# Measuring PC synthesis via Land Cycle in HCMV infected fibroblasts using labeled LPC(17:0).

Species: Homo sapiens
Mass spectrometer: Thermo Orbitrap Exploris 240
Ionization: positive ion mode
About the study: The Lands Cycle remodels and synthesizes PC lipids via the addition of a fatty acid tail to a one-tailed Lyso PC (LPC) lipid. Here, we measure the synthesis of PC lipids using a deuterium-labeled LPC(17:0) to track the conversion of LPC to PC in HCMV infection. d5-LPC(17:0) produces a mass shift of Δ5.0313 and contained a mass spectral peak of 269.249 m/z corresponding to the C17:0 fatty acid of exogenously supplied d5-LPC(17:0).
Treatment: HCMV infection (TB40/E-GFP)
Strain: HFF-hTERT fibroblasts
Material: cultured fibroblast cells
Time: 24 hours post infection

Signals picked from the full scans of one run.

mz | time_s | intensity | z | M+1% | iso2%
410.3475 | 1602 | 7.2e4 | - | - | -
490.3161 | 1602 | 6.8e4 | - | - | -
644.4938 | 1602 | 6.6e4 | 1 | 41 | -
414.2638 | 1602 | 6.5e4 | - | - | -
468.3894 | 1602 | 6.0e4 | - | - | -
688.5200 | 1602 | 5.9e4 | - | - | -
702.3993 | 1603 | 1.3e5 | - | - | -
762.4564 | 1603 | 8.4e4 | 1 | 48 | -
952.5766 | 1603 | 5.6e4 | 1 | 58 | -
498.3999 | 1604 | 1.5e5 | 1 | 34 | -
702.5355 | 1604 | 6.9e4 | 1 | 51 | -
335.2791 | 1604 | 6.7e4 | - | - | -
600.4679 | 1605 | 7.3e4 | - | - | -
349.2948 | 1605 | 7.2e4 | - | - | -
498.2823 | 1605 | 5.4e4 | - | - | -
906.2577 | 1605 | 5.3e4 | - | - | -
658.5094 | 1606 | 1.1e5 | 1 | 45 | -
504.3529 | 1606 | 7.5e4 | - | - | -
615.4866 | 1606 | 7.0e4 | - | - | -
570.4572 | 1606 | 1.7e5 | 1 | 28 | -
425.2145 | 1606 | 1.3e5 | 1 | 20 | -
501.3977 | 1606 | 1.0e5 | - | - | -
556.4415 | 1606 | 9.1e4 | - | - | -
419.2346 | 1606 | 7.6e4 | - | - | -
512.4154 | 1606 | 7.5e4 | - | - | -
908.5502 | 1606 | 7.1e4 | 1 | 60 | -
864.5241 | 1606 | 5.9e4 | - | - | -
475.2970 | 1607 | 1.8e5 | 1 | 40 | -
482.4050 | 1607 | 1.2e5 | - | - | -
538.3162 | 1607 | 5.8e4 | - | - | -
497.2789 | 1608 | 1.4e5 | - | - | -
251.0467 | 1608 | 1.1e5 | - | - | -
519.2609 | 1608 | 7.1e4 | - | - | -
430.3889 | 1608 | 6.5e4 | - | - | -
448.2693 | 1608 | 5.9e4 | - | - | -
820.4984 | 1608 | 5.2e4 | 1 | 62 | -
500.3944 | 1609 | 2.4e5 | - | - | -
358.3679 | 1609 | 1.7e5 | - | - | -
614.4833 | 1609 | 1.3e5 | - | - | -
492.3236 | 1609 | 1.1e5 | - | - | -
526.4311 | 1610 | 1.6e5 | 1 | 32 | -
363.1566 | 1611 | 7.6e4 | - | - | -
228.2321 | 1611 | 7.3e4 | - | - | -
420.3319 | 1611 | 6.6e4 | - | - | -
502.3525 | 1611 | 1.1e5 | - | - | -
672.5251 | 1611 | 8.4e4 | 1 | 54 | -
628.4990 | 1612 | 1.2e5 | 1 | 35 | -
584.4730 | 1612 | 1.1e5 | 1 | 32 | -
540.4469 | 1613 | 1.2e5 | - | - | -
438.3788 | 1614 | 1.2e5 | - | - | -
419.2428 | 1614 | 7.3e4 | - | - | -
790.5582 | 1615 | 8.3e4 | - | - | -
622.5148 | 1616 | 9.5e4 | 1 | 40 | -
496.4206 | 1616 | 8.9e4 | 1 | 48 | -
396.3472 | 1616 | 6.3e4 | - | - | -
512.5230 | 1616 | 5.7e4 | - | - | -
452.3943 | 1617 | 7.7e4 | - | - | -
637.4677 | 1618 | 8.0e4 | - | - | -
520.3631 | 1618 | 7.6e4 | 1 | 42 | -
380.3522 | 1619 | 1.0e5 | 1 | 38 | -
402.2082 | 1619 | 5.6e4 | - | - | -
511.5195 | 1620 | 1.4e5 | - | - | -
372.3471 | 1620 | 7.4e4 | - | - | -
331.2841 | 1620 | 5.5e4 | - | - | -
278.2453 | 1620 | 5.4e5 | 1 | 15 | -
398.3628 | 1620 | 4.5e5 | 1 | 24 | -
353.2661 | 1620 | 2.1e5 | 1 | 23 | -
313.2736 | 1620 | 1.3e5 | 1 | 33 | -
420.3447 | 1620 | 1.2e5 | - | - | -
257.2608 | 1620 | 9.9e4 | - | - | -
377.1959 | 1621 | 5.5e4 | - | - | -
469.2194 | 1622 | 5.8e4 | - | - | -
286.3014 | 1623 | 1.5e5 | - | - | -
539.5508 | 1623 | 9.2e4 | - | - | -
761.5875 | 1623 | 5.4e4 | - | - | -
282.2790 | 1624 | 9.9e4 | 1 | 27 | -
270.2790 | 1625 | 5.9e4 | - | - | -
568.3630 | 1626 | 7.0e4 | 1 | 43 | -
702.2128 | 1629 | 1.1e5 | 1 | 47 | 28
286.3014 | 1630 | 2.2e5 | - | - | -
307.2800 | 1630 | 1.0e5 | - | - | -
404.2068 | 1630 | 1.3e5 | - | - | -
376.2118 | 1631 | 4.1e5 | - | - | -
341.3049 | 1631 | 2.3e5 | - | - | -
483.3468 | 1631 | 1.7e5 | 1 | 31 | -
359.3155 | 1632 | 1.7e5 | - | - | -
497.3815 | 1632 | 5.3e4 | - | - | -
422.2173 | 1633 | 7.3e4 | - | - | -
437.3237 | 1633 | 7.0e4 | - | - | -
306.2766 | 1634 | 5.0e5 | - | - | -
397.3311 | 1634 | 1.3e5 | - | - | -
567.5821 | 1634 | 1.1e5 | - | - | -
342.3083 | 1634 | 5.8e4 | - | - | -
381.1672 | 1635 | 1.6e5 | - | - | -
363.2529 | 1635 | 6.4e4 | - | - | -
381.2975 | 1636 | 3.7e5 | 1 | 25 | -
642.5665 | 1636 | 7.6e4 | - | - | -
760.5844 | 1637 | 7.7e4 | - | - | -
310.3103 | 1637 | 7.3e4 | - | - | -
776.2315 | 1639 | 8.1e4 | - | - | -
777.2315 | 1639 | 6.5e4 | - | - | -
778.2290 | 1639 | 5.9e4 | - | - | -
425.1742 | 1639 | 5.5e4 | - | - | -
462.1465 | 1639 | 5.2e4 | - | - | -
377.2151 | 1642 | 9.8e4 | - | - | -
336.3260 | 1643 | 5.5e4 | - | - | -
489.2246 | 1643 | 2.1e5 | - | - | -
558.4726 | 1644 | 1.2e5 | - | - | -
427.1726 | 1644 | 8.2e4 | - | - | -
429.2401 | 1645 | 2.1e5 | 1 | 30 | -
415.2731 | 1645 | 1.3e5 | - | - | -
451.3610 | 1646 | 1.6e5 | - | - | -
435.3217 | 1646 | 1.5e5 | - | - | -
400.1811 | 1646 | 1.2e5 | - | - | -
280.1623 | 1646 | 8.9e4 | - | - | -
480.3956 | 1646 | 5.7e4 | - | - | -
803.5422 | 1647 | 3.0e5 | - | - | -
442.2280 | 1647 | 1.1e5 | - | - | -
490.2280 | 1647 | 6.8e4 | - | - | -
491.3923 | 1647 | 6.7e4 | - | - | -
420.2188 | 1647 | 5.3e4 | - | - | -
399.1778 | 1648 | 4.7e5 | - | - | -
251.1641 | 1648 | 7.9e4 | - | - | -
372.3189 | 1648 | 6.3e4 | - | - | -
450.3577 | 1649 | 6.0e5 | - | - | -
279.1590 | 1649 | 5.3e5 | - | - | -
441.2247 | 1649 | 3.2e5 | - | - | -
464.3733 | 1649 | 2.2e5 | 1 | 32 | -
804.5455 | 1649 | 1.9e5 | 1 | 32 | -
490.3890 | 1649 | 1.8e5 | - | - | -
425.3624 | 1649 | 8.0e4 | - | - | -
436.3250 | 1649 | 5.3e4 | - | - | -
394.2224 | 1650 | 4.3e5 | 1 | 24 | -
436.2693 | 1650 | 3.4e5 | - | - | -
798.5869 | 1650 | 1.2e5 | - | - | -
472.4358 | 1650 | 8.6e4 | - | - | -
261.1484 | 1650 | 7.6e4 | - | - | -
312.3260 | 1651 | 2.6e5 | 1 | 24 | -
371.3155 | 1651 | 2.4e5 | - | - | -
393.2973 | 1651 | 5.8e4 | - | - | -
382.1706 | 1651 | 5.6e4 | - | - | -
934.6385 | 1653 | 1.2e5 | 1 | 53 | -
614.5351 | 1653 | 1.0e5 | - | - | -
850.2495 | 1653 | 6.8e4 | 1 | 76 | -
360.3236 | 1654 | 2.8e5 | 1 | 24 | -
439.4621 | 1654 | 1.5e5 | 1 | 32 | -
321.3150 | 1655 | 9.8e4 | 1 | 27 | -
546.4880 | 1655 | 7.9e4 | 1 | 38 | -
489.3128 | 1656 | 2.7e5 | 1 | 40 | -
590.4334 | 1656 | 6.5e4 | 1 | 39 | -
670.5976 | 1656 | 5.3e4 | - | - | -
535.3968 | 1657 | 6.3e4 | - | - | -
530.4414 | 1658 | 1.2e5 | - | - | -
366.3730 | 1662 | 3.4e5 | 1 | 24 | -
419.3156 | 1663 | 3.9e5 | 1 | 31 | -
441.2976 | 1663 | 2.3e5 | 1 | 27 | -
520.4361 | 1664 | 2.1e5 | 1 | 32 | 7
586.5041 | 1665 | 2.6e5 | 1 | 37 | -
369.2999 | 1665 | 1.6e5 | 1 | 23 | -
502.4103 | 1666 | 4.9e5 | 1 | 32 | 5
507.3656 | 1666 | 2.4e5 | 1 | 35 | 5
341.2685 | 1666 | 1.2e5 | 1 | 26 | -
209.1172 | 1679 | 1.1e5 | - | - | -
209.1172 | 1746 | 6.6e4 | - | - | -
